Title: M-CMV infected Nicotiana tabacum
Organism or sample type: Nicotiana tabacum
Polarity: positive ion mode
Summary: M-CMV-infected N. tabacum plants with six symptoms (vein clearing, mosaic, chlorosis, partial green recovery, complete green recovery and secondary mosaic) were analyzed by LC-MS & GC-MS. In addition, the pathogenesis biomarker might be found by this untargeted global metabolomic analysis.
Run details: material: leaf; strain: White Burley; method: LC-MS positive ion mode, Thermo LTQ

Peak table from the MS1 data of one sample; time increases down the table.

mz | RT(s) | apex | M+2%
173.2 | 114 | 3.9e6 | -
172.2 | 114 | 2.4e6 | -
347.1 | 114 | 4.0e5 | 3
346.1 | 114 | 3.6e5 | -
345.2 | 114 | 2.8e5 | -
344.0 | 114 | 1.9e5 | -
243.4 | 114 | 8.8e4 | -
343.0 | 114 | 7.4e4 | -
171.2 | 114 | 8.1e5 | -
243.2 | 114 | 9.0e4 | -
344.3 | 114 | 8.9e4 | -
627.5 | 115 | 3.0e5 | 10
166.1 | 116 | 6.4e6 | 1
331.0 | 116 | 3.1e5 | -
188.1 | 116 | 7.2e4 | -
194.9 | 119 | 2.3e5 | -
400.0 | 119 | 8.6e4 | -
219.2 | 119 | 8.4e4 | -
122.0 | 119 | 2.2e7 | -
242.9 | 119 | 4.3e5 | 5
627.6 | 121 | 7.4e4 | -
348.1 | 122 | 8.0e4 | -
203.1 | 122 | 9.6e4 | -
212.1 | 122 | 9.5e4 | -
184.1 | 123 | 1.0e5 | -
178.1 | 124 | 8.3e4 | -
316.3 | 125 | 9.9e4 | 11
220.1 | 126 | 5.4e5 | 4
234.1 | 126 | 8.5e4 | -
250.2 | 128 | 2.0e5 | -
251.9 | 129 | 2.4e5 | -
448.4 | 129 | 3.5e5 | 4
229.1 | 129 | 1.1e5 | -
91.0 | 130 | 7.9e4 | -
391.4 | 130 | 2.0e5 | -
280.1 | 131 | 1.2e5 | -
319.3 | 133 | 3.2e5 | 4
300.4 | 134 | 7.6e4 | -
298.2 | 134 | 1.3e5 | -
161.0 | 134 | 9.7e5 | -
306.2 | 134 | 1.2e5 | -
387.1 | 135 | 1.4e5 | -
579.2 | 135 | 1.3e5 | -
210.1 | 135 | 1.0e7 | 2
419.2 | 135 | 1.6e6 | 6
418.3 | 135 | 3.6e5 | -
487.7 | 135 | 7.4e4 | -
209.2 | 136 | 1.0e6 | -
232.2 | 136 | 8.7e4 | -
205.1 | 137 | 7.6e5 | 3
95.7 | 137 | 3.4e5 | -
316.3 | 138 | 3.3e5 | 5
298.1 | 138 | 8.4e4 | -
256.1 | 139 | 8.7e4 | 16
84.0 | 139 | 7.3e4 | -
295.1 | 140 | 9.0e4 | -
545.1 | 140 | 8.2e4 | -
194.0 | 141 | 1.1e5 | -
387.1 | 141 | 2.6e5 | 5
102.0 | 141 | 1.7e5 | -
300.5 | 141 | 1.2e5 | -
130.1 | 142 | 5.6e5 | -
318.1 | 142 | 2.0e5 | -
96.0 | 143 | 6.8e5 | -
231.2 | 143 | 5.3e5 | -
308.3 | 149 | 1.2e5 | -
114.1 | 151 | 6.3e5 | -
392.0 | 151 | 7.9e4 | -
300.1 | 152 | 1.1e5 | -
181.1 | 153 | 9.6e4 | -
197.1 | 157 | 1.1e6 | -
198.1 | 157 | 3.7e5 | -
195.9 | 157 | 1.6e5 | -
214.0 | 157 | 8.3e4 | -
180.1 | 157 | 7.1e4 | -
404.0 | 158 | 3.8e5 | -
409.2 | 158 | 8.1e4 | -
284.1 | 158 | 9.2e4 | 29
169.1 | 158 | 3.2e6 | -
186.0 | 158 | 2.7e6 | -
170.1 | 158 | 9.3e5 | -
187.0 | 158 | 7.4e5 | -
359.0 | 158 | 4.1e5 | -
191.1 | 158 | 3.2e5 | -
360.1 | 158 | 2.0e5 | 8
337.0 | 158 | 1.6e5 | -
192.2 | 158 | 1.0e5 | -
168.2 | 159 | 6.9e5 | -
358.2 | 159 | 1.1e5 | -
336.2 | 159 | 9.7e4 | -
254.1 | 159 | 7.4e4 | -
352.9 | 159 | 2.3e5 | 9
375.2 | 159 | 1.3e5 | -
324.2 | 159 | 1.2e5 | -
376.3 | 159 | 9.3e4 | -
207.1 | 160 | 7.0e5 | -
390.2 | 160 | 1.6e5 | -
185.1 | 160 | 9.0e6 | -
369.0 | 160 | 4.0e6 | 3
201.9 | 160 | 2.2e6 | -
391.0 | 160 | 1.0e6 | 3
368.1 | 160 | 7.4e5 | -
201.2 | 160 | 4.9e5 | -
385.4 | 160 | 2.1e5 | -
623.1 | 160 | 1.7e5 | 11
606.2 | 160 | 1.0e5 | -
574.2 | 160 | 8.9e4 | -
184.1 | 160 | 5.9e5 | -
291.1 | 160 | 8.2e4 | -
150.1 | 160 | 8.0e4 | -
344.3 | 163 | 1.1e5 | -
347.3 | 163 | 7.7e4 | -
95.7 | 164 | 3.3e5 | -
96.1 | 166 | 8.6e5 | -
331.2 | 166 | 8.6e4 | -
82.9 | 166 | 7.6e4 | -
508.1 | 166 | 7.4e4 | -
200.0 | 167 | 3.1e7 | -
202.0 | 167 | 1.0e7 | 1
398.8 | 167 | 1.2e6 | -
400.9 | 167 | 8.4e5 | 21
398.2 | 167 | 2.7e5 | -
272.9 | 167 | 1.7e5 | -
222.0 | 167 | 1.4e5 | -
231.7 | 167 | 8.3e4 | -
477.4 | 167 | 7.1e4 | -
477.9 | 167 | 1.5e5 | -
849.7 | 167 | 7.9e4 | -
430.4 | 169 | 8.5e4 | 15
370.1 | 170 | 1.9e5 | 7
266.0 | 170 | 7.5e4 | -
169.0 | 170 | 2.3e5 | -
312.1 | 170 | 1.5e5 | -
420.3 | 172 | 1.9e5 | 7
188.0 | 172 | 1.6e5 | -
288.1 | 173 | 3.6e5 | 3
388.3 | 173 | 1.1e5 | 21
222.1 | 174 | 7.6e4 | -
312.2 | 174 | 1.7e5 | -
700.2 | 174 | 1.2e5 | -
217.2 | 176 | 1.5e5 | -
304.1 | 177 | 9.9e4 | -
377.3 | 178 | 2.9e5 | 5
124.0 | 178 | 8.0e4 | -
244.1 | 179 | 9.0e6 | -
246.1 | 179 | 8.3e6 | 1
488.8 | 179 | 5.1e5 | -
486.8 | 179 | 3.0e5 | -
488.1 | 179 | 2.1e5 | -
266.0 | 179 | 1.1e5 | -
521.8 | 179 | 8.5e4 | -
268.1 | 179 | 7.9e4 | -
490.7 | 180 | 1.9e5 | -
280.1 | 182 | 8.9e4 | -
196.1 | 182 | 6.9e5 | -
197.1 | 182 | 6.3e5 | -
198.1 | 182 | 2.0e5 | -
218.0 | 182 | 1.1e5 | -
214.0 | 182 | 9.5e4 | -
219.1 | 182 | 8.2e4 | -
432.3 | 182 | 2.4e5 | 9
212.9 | 182 | 1.2e5 | -
195.1 | 182 | 7.3e4 | -
406.2 | 183 | 2.1e5 | 6
162.0 | 185 | 1.2e5 | -
304.1 | 185 | 1.0e5 | -
370.1 | 185 | 9.2e4 | -
401.0 | 186 | 1.0e5 | -
218.1 | 187 | 8.2e4 | -
182.2 | 187 | 7.5e4 | -
266.1 | 187 | 8.4e4 | -
95.6 | 188 | 3.7e5 | -
201.2 | 189 | 1.4e5 | -
537.1 | 190 | 2.2e5 | 10
476.4 | 190 | 9.8e4 | -
238.3 | 190 | 6.0e5 | -
96.0 | 191 | 8.6e5 | -
400.2 | 191 | 1.5e5 | -
234.1 | 193 | 7.8e6 | 2
217.1 | 193 | 1.4e6 | -
455.0 | 193 | 6.9e5 | -
449.8 | 193 | 4.0e5 | -
239.1 | 193 | 3.8e5 | -
139.2 | 193 | 1.0e5 | -
210.1 | 195 | 9.2e4 | -
188.1 | 195 | 2.0e5 | -
271.2 | 195 | 1.3e5 | -
214.0 | 195 | 7.8e4 | -
266.1 | 196 | 7.7e5 | -
487.1 | 196 | 7.4e4 | -
236.0 | 198 | 1.2e6 | 3
241.1 | 198 | 1.2e5 | -
159.1 | 198 | 7.4e4 | -
225.1 | 199 | 1.7e5 | -
321.0 | 200 | 2.2e5 | -
338.0 | 200 | 9.5e4 | -
343.3 | 200 | 7.1e4 | -
239.1 | 201 | 7.5e4 | -
95.7 | 203 | 4.4e5 | -
321.1 | 203 | 1.3e5 | 9
